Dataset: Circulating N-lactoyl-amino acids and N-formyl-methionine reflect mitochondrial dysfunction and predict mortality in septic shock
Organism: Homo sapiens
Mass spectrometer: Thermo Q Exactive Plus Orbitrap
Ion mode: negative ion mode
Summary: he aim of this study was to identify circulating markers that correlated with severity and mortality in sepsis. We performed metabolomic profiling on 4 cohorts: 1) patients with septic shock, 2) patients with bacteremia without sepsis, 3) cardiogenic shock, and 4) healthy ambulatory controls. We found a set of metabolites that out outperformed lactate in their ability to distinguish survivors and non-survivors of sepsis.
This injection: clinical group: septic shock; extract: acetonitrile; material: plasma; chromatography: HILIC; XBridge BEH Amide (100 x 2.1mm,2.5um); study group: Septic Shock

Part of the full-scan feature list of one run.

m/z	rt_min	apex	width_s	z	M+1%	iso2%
194.906	3.87	1.1e6	11	-	-	-
96.970	3.87	1.0e6	18	-	-	-
82.954	3.89	2.9e6	9	-	-	-
84.951	3.89	1.1e6	15	-	-	-
117.056	3.91	4.0e6	6	1	5	-
294.113	3.91	1.7e6	6	2	33	-
133.051	3.91	1.5e6	6	-	-	-
229.145	3.93	1.1e6	5	1	14	-
92.928	3.98	3.3e6	9	-	-	-
99.046	3.98	1.3e6	5	-	-	-
300.040	4.02	1.2e6	6	-	-	-
203.083	4.06	4.8e6	6	1	12	-
327.652	4.06	2.9e6	5	2	35	-
111.020	4.06	1.5e6	5	-	-	-
271.626	4.06	1.5e6	5	2	28	-
165.019	4.06	1.3e6	5	-	-	-
302.110	4.08	5.9e6	5	2	28	-
199.038	4.10	2.2e7	8	1	7	31
357.067	4.10	2.7e6	7	1	11	-
260.082	4.10	2.2e6	6	1	13	41
171.027	4.10	1.0e6	13	-	-	-
215.033	4.10	1.0e6	8	-	-	-
89.025	4.12	9.2e8	5	1	0	1
92.035	4.12	4.2e8	6	1	0	1
164.072	4.12	5.2e7	8	1	10	-
187.042	4.12	4.6e7	6	1	7	2
190.052	4.12	3.6e7	6	1	3	1
90.028	4.12	3.2e7	3	1	14	10
103.040	4.12	3.0e7	3	-	-	-
223.082	4.12	2.2e7	8	1	9	1
186.046	4.12	1.1e7	6	1	10	27
189.056	4.12	9.4e6	6	-	-	-
261.079	4.12	7.9e6	7	1	11	-
193.062	4.12	7.0e6	6	-	-	-
253.093	4.12	4.6e6	6	1	11	-
163.061	4.12	4.4e6	8	1	7	5
264.089	4.12	3.3e6	7	1	7	-
87.009	4.12	2.9e6	8	-	-	-
425.147	4.12	2.5e6	6	1	24	-
182.066	4.12	2.5e6	6	-	-	-
179.056	4.12	2.4e6	6	-	-	-
256.103	4.12	2.0e6	6	-	-	-
221.012	4.12	1.8e6	6	-	-	-
192.066	4.12	1.7e6	7	-	-	-
204.048	4.12	1.6e6	8	-	-	-
224.022	4.12	1.6e6	6	-	-	-
328.140	4.12	1.5e6	5	-	-	-
428.157	4.12	1.2e6	6	-	-	-
263.092	4.12	1.1e6	6	-	-	-
147.045	4.12	1.1e6	8	-	-	-
71.014	4.12	1.1e6	6	-	-	-
360.077	4.12	1.0e6	7	1	16	-
115.020	4.12	1.0e6	9	-	-	-
90.028	4.14	3.1e7	8	-	-	-
719.888	4.14	1.6e6	7	1	20	53
105.047	4.16	2.1e7	5	1	3	-
201.058	4.16	1.3e7	7	1	7	13
443.110	4.16	1.1e7	6	1	24	4
104.044	4.16	7.7e6	5	1	13	7
204.068	4.16	5.4e6	6	1	5	31
89.028	4.16	3.8e6	7	-	-	-
200.061	4.16	3.0e6	7	1	7	30
89.029	4.16	2.0e6	7	-	-	-
203.071	4.16	1.3e6	6	-	-	-
89.034	4.16	1.3e6	5	-	-	-
215.073	4.16	1.2e6	3	-	-	-
193.072	4.16	1.0e6	5	-	-	-
92.005	4.16	9.9e5	7	-	-	-
92.038	4.18	1.2e6	10	-	-	-
89.025	4.22	3.0e8	6	-	-	-
189.040	4.24	4.9e6	5	1	7	-
130.087	4.26	5.0e7	6	1	0	-
811.824	4.26	7.1e6	12	1	19	33
131.091	4.26	3.3e6	7	1	3	-
73.030	4.26	1.7e6	6	1	3	-
269.055	4.26	1.7e6	8	1	8	28
126.905	4.27	3.9e6	5	-	-	-
775.848	4.29	3.1e7	7	1	20	3
130.051	4.29	1.4e7	5	1	5	-
835.868	4.29	7.1e6	7	1	23	-
88.041	4.29	3.2e6	5	-	-	-
135.068	4.29	2.8e6	4	-	-	-
837.846	4.29	1.7e6	11	1	58	13
86.208	4.29	1.6e6	4	-	-	-
541.266	4.29	1.2e6	6	1	31	6
243.062	4.31	7.2e6	7	1	10	1
183.016	4.35	7.6e6	8	1	6	1
959.870	4.35	1.8e6	8	1	26	5
218.103	4.37	1.4e6	5	1	8	-
101.061	4.37	1.1e6	31	-	-	-
119.035	4.41	3.6e7	7	1	5	1
149.046	4.41	1.9e7	8	1	6	1
131.091	4.43	1.5e6	6	1	7	-
92.035	4.45	8.9e6	6	-	-	-
151.061	4.51	4.8e6	6	1	5	1
187.038	4.51	1.2e6	6	1	6	34
133.051	4.51	1.2e6	6	-	-	-
144.067	4.54	5.8e6	5	1	6	-
256.060	4.54	3.4e6	7	1	8	30
130.051	4.54	2.0e6	7	1	5	-
82.954	4.54	1.4e6	8	-	-	-
137.036	4.54	1.0e6	6	-	-	-
116.035	4.56	6.5e6	5	1	4	-
148.044	4.56	5.5e6	5	-	-	-
74.025	4.56	1.1e6	7	-	-	-
75.009	4.58	2.8e6	7	1	2	-
144.030	4.60	5.5e6	10	-	-	-
89.025	4.61	1.4e7	8	-	-	-
92.035	4.61	5.8e6	7	-	-	-
283.166	4.61	1.8e6	6	1	15	-
302.661	4.61	1.0e6	5	2	33	-
394.029	4.63	4.7e6	7	1	14	8
151.007	4.63	3.4e6	11	1	4	4
350.039	4.63	3.0e6	7	1	13	8
454.050	4.63	2.3e6	7	1	19	7
239.025	4.63	2.1e6	7	1	8	5
176.093	4.65	2.9e6	6	1	7	-
142.087	4.71	1.2e6	5	1	8	-
180.067	4.77	1.5e7	6	1	9	1
165.005	4.77	1.2e7	8	1	5	1
151.007	4.77	1.1e6	8	-	-	-
182.032	4.79	1.1e8	11	1	6	1
139.026	4.79	1.3e7	7	1	5	1
387.053	4.79	3.7e6	8	1	9	1
96.021	4.79	2.6e6	11	1	3	-
183.029	4.79	2.1e6	11	1	4	-
592.075	4.79	1.0e6	7	1	17	-
326.088	4.85	2.8e6	6	1	14	-
82.954	4.85	1.0e6	22	-	-	-
116.072	4.87	5.1e7	6	1	0	-
146.046	4.87	1.3e7	5	1	6	-
199.969	4.87	3.6e6	7	1	2	9
117.075	4.87	2.7e6	6	1	3	-
329.029	4.87	1.4e6	7	-	-	-
128.035	4.91	7.5e7	6	1	0	1
129.039	4.91	4.3e6	6	1	2	-
271.004	4.91	3.4e6	6	1	3	8
249.022	4.91	2.1e6	6	-	-	-
83.025	4.91	1.3e6	80	-	-	-
255.088	4.95	1.0e6	8	1	14	-
105.019	4.97	8.5e6	4	1	6	-
169.062	4.97	9.9e5	11	1	9	-
160.062	5.01	3.1e6	6	1	7	-
142.051	5.01	1.8e6	6	-	-	-
114.056	5.03	5.6e7	6	1	5	-
105.019	5.03	1.5e7	9	1	3	1
141.017	5.03	1.1e7	40	1	4	-
308.099	5.03	8.1e6	13	1	12	2
101.025	5.03	7.5e6	3	-	-	-
180.034	5.03	7.1e6	8	1	5	17
71.014	5.03	7.0e6	3	-	-	-
360.097	5.03	3.9e6	8	1	13	5
314.119	5.03	3.4e6	7	1	4	-
196.059	5.03	2.1e6	6	1	5	-
366.118	5.03	1.5e6	6	-	-	-
506.135	5.03	1.3e6	5	1	18	-
79.957	5.03	1.2e6	5	-	-	-
124.007	5.05	6.4e7	6	1	2	5
113.024	5.05	2.6e7	3	-	-	-
294.120	5.05	2.2e7	6	1	11	-
92.035	5.05	2.0e7	5	-	-	-
300.140	5.05	9.9e6	6	1	5	-
131.035	5.05	5.2e6	3	1	11	-
85.030	5.05	3.6e6	3	-	-	-
304.071	5.05	3.3e6	7	1	10	5
296.135	5.05	2.3e6	6	-	-	-
90.019	5.05	1.7e6	3	-	-	-
187.072	5.05	1.7e6	5	-	-	-
310.091	5.05	1.5e6	6	-	-	-
287.052	5.05	1.4e6	6	-	-	-
285.083	5.05	1.4e6	9	1	14	-
360.131	5.05	1.1e6	7	-	-	-
432.627	5.05	1.1e6	5	2	37	-
342.596	5.05	1.0e6	6	2	26	-
306.086	5.05	1.0e6	5	-	-	-
241.108	5.05	9.9e5	6	-	-	-
215.033	5.07	6.2e7	16	1	6	31
221.053	5.07	2.6e7	16	-	-	-
118.041	5.07	1.9e7	3	-	-	-
74.024	5.07	1.4e7	3	-	-	-
123.048	5.07	1.1e7	5	-	-	-
149.055	5.07	9.7e6	5	-	-	-
223.050	5.07	8.8e6	16	-	-	-
217.048	5.07	6.2e6	7	1	6	30
199.098	5.07	4.7e6	6	1	13	-
175.072	5.07	3.8e6	6	1	6	-
351.141	5.07	3.6e6	5	1	16	-
171.077	5.07	3.0e6	6	1	8	-
220.050	5.07	1.7e6	16	-	-	-
201.113	5.07	1.6e6	6	-	-	-
132.067	5.07	1.6e6	6	-	-	-
357.161	5.07	1.4e6	6	-	-	-
369.121	5.07	1.3e6	7	1	12	-
184.098	5.07	1.3e6	9	1	12	-
242.052	5.07	1.1e6	16	-	-	-
163.061	5.07	1.1e6	10	-	-	-
181.072	5.09	7.6e7	6	1	7	1
119.035	5.09	3.7e7	6	1	5	-
92.035	5.09	3.5e7	5	-	-	-
161.046	5.09	3.2e7	6	-	-	-
105.038	5.09	1.3e7	6	-	-	-
177.040	5.09	5.3e6	16	1	6	18
114.020	5.09	1.9e6	3	-	-	-
241.093	5.09	1.6e6	6	1	8	-
269.088	5.09	1.2e6	12	1	18	-
153.092	5.09	1.2e6	5	-	-	-
344.655	5.09	1.1e6	8	2	41	-
89.025	5.10	6.9e7	7	1	3	1
71.014	5.10	3.6e7	8	-	-	-
101.025	5.10	3.3e7	6	-	-	-
132.030	5.10	2.2e7	3	1	5	-
401.698	5.10	9.5e6	7	2	48	-
311.666	5.10	7.7e6	7	2	35	-
247.051	5.10	7.5e6	6	1	7	-
491.729	5.10	4.2e6	7	2	54	-
404.708	5.10	3.9e6	7	2	43	-
494.739	5.10	3.4e6	7	2	42	-
299.098	5.10	3.0e6	5	1	10	-
400.690	5.10	1.8e6	5	2	42	-
624.339	5.10	1.8e6	7	1	36	-
305.119	5.10	1.3e6	5	-	-	-
310.658	5.10	1.3e6	6	2	41	-
125.024	5.12	2.2e6	8	-	-	-
196.073	5.12	1.5e6	6	-	-	-
319.115	5.12	1.5e6	5	-	-	-
89.025	5.14	7.8e7	13	1	4	1
149.046	5.14	2.5e7	9	1	5	1
131.035	5.14	1.1e7	7	1	7	10
85.030	5.14	8.0e6	7	1	5	11
155.046	5.14	6.2e6	10	1	6	-
311.110	5.14	2.7e6	6	-	-	-
139.051	5.14	1.9e6	6	-	-	-
131.046	5.14	1.6e6	5	-	-	-
284.561	5.14	1.3e6	6	-	-	-
317.130	5.14	1.2e6	5	-	-	-
75.000	5.14	1.1e6	8	-	-	-
88.041	5.14	1.1e6	5	-	-	-
197.082	5.16	6.5e6	5	1	8	-
430.033	5.16	6.2e6	5	1	14	62
90.019	5.16	4.8e6	8	-	-	-
173.057	5.16	1.9e6	13	1	9	-
100.031	5.16	1.8e6	10	-	-	-
117.038	5.16	1.4e6	12	-	-	-
99.009	5.16	1.1e6	12	-	-	-
179.056	5.18	1.9e8	12	1	7	1
89.025	5.18	9.2e7	5	1	3	1
185.076	5.18	8.4e7	12	1	0	1
113.024	5.18	6.5e7	10	1	5	1
161.046	5.18	4.7e7	7	1	6	1
101.025	5.18	4.3e7	6	1	5	1
92.035	5.18	4.3e7	6	-	-	-
119.035	5.18	4.0e7	7	-	-	-
118.041	5.18	3.0e7	9	-	-	-
143.035	5.18	2.8e7	12	1	7	1
239.077	5.18	2.8e7	12	1	9	2
74.024	5.18	2.4e7	9	-	-	-
167.066	5.18	2.1e7	12	-	-	-
105.038	5.18	1.9e7	7	-	-	-
123.048	5.18	1.7e7	9	-	-	-
245.097	5.18	1.3e7	12	1	2	2
149.055	5.18	1.2e7	7	-	-	-
87.009	5.18	1.1e7	13	1	4	3
359.120	5.18	1.0e7	12	1	11	3
365.140	5.18	9.4e6	12	1	6	3
222.062	5.18	8.7e6	13	-	-	-
136.052	5.18	5.1e6	12	-	-	-
184.073	5.18	4.9e6	12	-	-	-
95.014	5.18	4.5e6	12	-	-	-
245.078	5.18	4.0e6	6	1	11	-
228.082	5.18	3.9e6	13	-	-	-
72.993	5.18	3.2e6	14	1	4	-
154.062	5.18	3.1e6	12	-	-	-
83.014	5.18	2.4e6	12	-	-	-
75.009	5.18	2.2e6	10	-	-	-
334.097	5.18	2.1e6	5	-	-	-
371.160	5.18	2.0e6	12	-	-	-
73.030	5.18	1.7e6	14	-	-	-
166.062	5.18	1.3e6	12	-	-	-
227.087	5.18	1.3e6	9	-	-	-
567.318	5.18	1.2e6	6	-	-	-
183.070	5.18	1.1e6	10	-	-	-
131.044	5.18	1.0e6	12	-	-	-
135.030	5.20	1.4e8	9	1	4	1
71.014	5.20	4.4e7	8	1	4	2
373.125	5.20	8.6e6	15	1	7	4
90.019	5.20	3.9e6	6	-	-	-
221.067	5.20	2.8e6	9	1	8	-
366.109	5.20	2.8e6	14	-	-	-
372.130	5.20	2.1e6	15	-	-	-
379.146	5.20	1.8e6	15	-	-	-
75.000	5.20	1.2e6	6	-	-	-
367.105	5.22	1.0e7	16	1	15	3
315.093	5.22	2.4e6	8	1	11	-
102.056	5.22	2.2e6	5	-	-	-
249.024	5.26	2.1e6	7	-	-	-
267.110	5.26	1.5e6	4	-	-	-
167.021	5.28	2.7e8	6	1	6	1
182.032	5.28	3.5e7	6	1	5	1
165.005	5.28	5.2e6	4	-	-	-
139.026	5.28	4.2e6	6	1	4	-
168.018	5.28	3.8e6	6	-	-	-
116.929	5.28	2.0e6	7	-	-	-
303.058	5.28	1.7e6	6	-	-	-
145.014	5.28	1.6e6	5	-	-	-
347.085	5.28	1.5e6	6	-	-	-
278.124	5.28	1.5e6	5	-	-	-
124.015	5.28	1.3e6	6	-	-	-
335.050	5.30	1.2e8	5	1	10	1
166.013	5.30	5.6e6	5	-	-	-
315.042	5.30	5.5e6	7	1	11	-
357.031	5.30	5.2e6	6	1	11	-
183.016	5.30	2.9e6	7	1	7	-
154.966	5.30	1.1e6	5	-	-	-
323.079	5.32	1.4e6	7	1	12	-
165.040	5.34	2.2e6	6	-	-	-
144.030	5.34	1.2e6	6	-	-	-
149.046	5.36	7.7e6	5	1	5	-
367.105	5.36	5.0e6	5	1	13	-
373.126	5.36	4.1e6	5	1	7	-
366.109	5.36	1.3e6	5	-	-	-
372.130	5.36	1.0e6	5	-	-	-
158.989	5.40	8.7e6	4	-	-	-
142.975	5.42	2.2e6	5	-	-	-
181.072	5.42	1.8e6	5	1	5	-
156.983	5.42	1.4e6	14	-	-	-
137.996	5.46	1.7e6	13	-	-	-
156.991	5.50	4.1e8	14	1	4	8
352.945	5.50	4.1e7	10	1	10	22
254.968	5.50	2.3e7	12	1	6	15
450.922	5.50	1.9e7	10	1	10	26
91.051	5.50	1.5e7	5	-	-	-
139.976	5.50	7.2e6	8	1	3	8
548.899	5.50	6.5e6	10	1	13	35
310.934	5.50	5.5e6	13	1	7	22
88.041	5.50	5.5e6	3	-	-	-
408.911	5.50	4.0e6	13	1	8	31
646.876	5.50	2.4e6	7	1	15	36
506.888	5.50	1.7e6	12	1	14	36
212.957	5.50	1.2e6	16	1	7	-
392.880	5.50	1.2e6	16	-	-	-
686.811	5.50	1.2e6	12	1	21	46
335.930	5.50	1.1e6	12	1	8	21
130.051	5.51	1.3e6	6	-	-	-
91.051	5.53	8.5e7	6	-	-	-
189.028	5.53	6.2e7	6	1	2	7
88.041	5.53	3.0e7	5	1	3	6
186.017	5.53	2.2e7	6	1	6	7
221.064	5.53	1.7e7	6	-	-	-
218.054	5.53	1.3e7	6	1	4	7
384.982	5.53	5.4e6	6	1	8	21
482.959	5.53	3.1e6	6	1	8	30
287.005	5.53	2.8e6	6	-	-	-
215.044	5.53	2.3e6	6	-	-	-
381.972	5.53	2.1e6	6	1	9	16
479.949	5.53	1.4e6	6	1	12	26
580.936	5.53	1.3e6	6	1	12	32
223.062	5.53	1.3e6	3	-	-	-
417.019	5.53	1.2e6	5	-	-	-
283.995	5.53	1.1e6	6	-	-	-
114.980	5.55	3.3e6	13	-	-	-
228.039	5.57	1.9e6	5	-	-	-
231.058	5.57	1.8e6	5	-	-	-
130.062	5.57	1.3e6	6	-	-	-
133.081	5.57	1.2e6	5	-	-	-
294.903	5.59	2.0e6	16	1	9	22
91.059	5.59	1.5e6	5	-	-	-
158.970	5.61	2.6e6	17	-	-	-
113.024	5.61	1.4e6	7	1	5	-
119.017	5.63	2.2e6	6	-	-	-
179.038	5.63	1.3e6	6	-	-	-
195.051	5.65	1.1e7	7	-	-	-
165.040	5.65	6.2e6	6	1	5	1
229.176	5.65	4.8e6	6	1	8	-
216.028	5.65	2.0e6	6	1	7	8
152.120	5.65	1.7e6	6	-	-	-
248.065	5.65	1.5e6	4	-	-	-
173.093	5.65	1.4e6	6	-	-	-
220.119	5.67	2.6e6	6	1	11	-
92.035	5.67	2.2e6	9	-	-	-
275.065	5.67	1.6e6	5	-	-	-
146.082	5.67	1.3e6	6	-	-	-
118.051	5.69	3.9e7	6	1	5	1
145.014	5.69	5.7e6	5	-	-	-
101.025	5.69	2.8e6	6	1	4	-
298.114	5.69	2.7e6	5	1	12	-
315.042	5.69	2.3e6	6	1	11	-
304.135	5.69	1.1e6	5	-	-	-
127.051	5.71	2.0e7	5	1	5	-
74.025	5.71	2.6e6	5	-	-	-
182.032	5.71	2.5e6	5	-	-	-
83.025	5.71	2.4e6	8	-	-	-
94.981	5.71	2.1e6	5	1	8	-
155.002	5.71	1.3e6	9	-	-	-
320.997	5.73	9.3e6	6	1	9	7
209.054	5.73	4.5e6	5	-	-	-
200.054	5.73	3.8e6	6	-	-	-
238.994	5.73	3.0e6	5	-	-	-
173.053	5.73	2.0e6	7	-	-	-
291.058	5.73	1.6e6	3	-	-	-
360.990	5.73	1.4e6	5	-	-	-
